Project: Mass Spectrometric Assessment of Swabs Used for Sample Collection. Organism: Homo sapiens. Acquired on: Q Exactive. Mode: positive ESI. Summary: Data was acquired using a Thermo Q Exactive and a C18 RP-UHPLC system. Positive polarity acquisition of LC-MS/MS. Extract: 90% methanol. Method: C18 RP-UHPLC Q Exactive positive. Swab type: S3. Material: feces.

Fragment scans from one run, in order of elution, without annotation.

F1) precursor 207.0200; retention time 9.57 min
83.061 / 109
113.964 / 331
114.967 / 107
115.964 / 10000
116.972 / 675
131.975 / 151
133.975 / 3777
148.087 / 167
156.991 / 322
165.114 / 311
165.991 / 647
166.098 / 135
184.002 / 1161

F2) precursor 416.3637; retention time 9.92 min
107.865 / 241
150.068 / 2269
150.134 / 270
151.076 / 10000
152.079 / 612
177.091 / 1494
191.107 / 2822
205.123 / 493
288.082 / 282
395.206 / 282
407.295 / 309
416.365 / 6304

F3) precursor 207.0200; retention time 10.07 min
84.946 / 163
115.964 / 10000
116.972 / 409
133.975 / 3574
138.980 / 133
156.991 / 529
165.992 / 552
184.002 / 1292

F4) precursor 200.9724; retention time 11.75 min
87.998 / 5446
155.975 / 10000

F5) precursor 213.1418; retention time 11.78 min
60.045 / 264
62.929 / 296
69.070 / 229
83.086 / 314
97.101 / 233
109.076 / 182
129.048 / 847
131.027 / 188
144.982 / 182
145.043 / 1390
147.022 / 178
148.977 / 2406
162.993 / 10000
163.996 / 283
170.191 / 396
179.100 / 200
186.009 / 102
190.988 / 425
191.007 / 471
191.024 / 3152
195.132 / 750
197.110 / 401
213.142 / 3672

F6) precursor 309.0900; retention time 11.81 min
90.977 / 1092
121.966 / 328
138.993 / 343
186.993 / 400
204.020 / 334
210.009 / 452
227.035 / 955
228.019 / 920
229.014 / 1095
251.036 / 402
268.062 / 10000
269.065 / 399
309.089 / 771

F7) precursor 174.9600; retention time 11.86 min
82.928 / 1193
83.930 / 192
84.927 / 330
92.905 / 1632
105.945 / 208
110.914 / 241
116.972 / 1100
123.955 / 2827
124.956 / 670
125.954 / 1124
132.955 / 2283
133.930 / 3406
133.957 / 583
134.954 / 1078
141.966 / 580
143.965 / 178
150.942 / 316
150.966 / 6548
151.941 / 10000
151.967 / 1923
152.938 / 182
152.965 / 2935
168.976 / 698
169.951 / 1395
169.979 / 163
170.975 / 318
174.957 / 266

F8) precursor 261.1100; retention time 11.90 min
57.935 / 648
84.960 / 3996
86.081 / 569
101.071 / 631
109.081 / 533
149.024 / 662
166.915 / 636
210.886 / 768
219.011 / 622
233.900 / 789
256.887 / 1413
261.109 / 10000

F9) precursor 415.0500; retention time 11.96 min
51.978 / 237
89.060 / 626
105.034 / 2810
119.086 / 388
149.060 / 10000
150.064 / 307
150.984 / 526
212.190 / 268
212.985 / 508
239.001 / 502
265.016 / 1030
283.026 / 1636

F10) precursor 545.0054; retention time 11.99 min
105.033 / 778
149.060 / 2871
179.001 / 799
197.012 / 4097
208.147 / 721
215.025 / 820
267.054 / 2854
306.880 / 629
371.082 / 2231
375.986 / 672
399.075 / 10000
400.080 / 602

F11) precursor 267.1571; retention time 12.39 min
105.034 / 773
197.013 / 3760
209.119 / 499
215.023 / 2396
244.885 / 534
267.157 / 10000
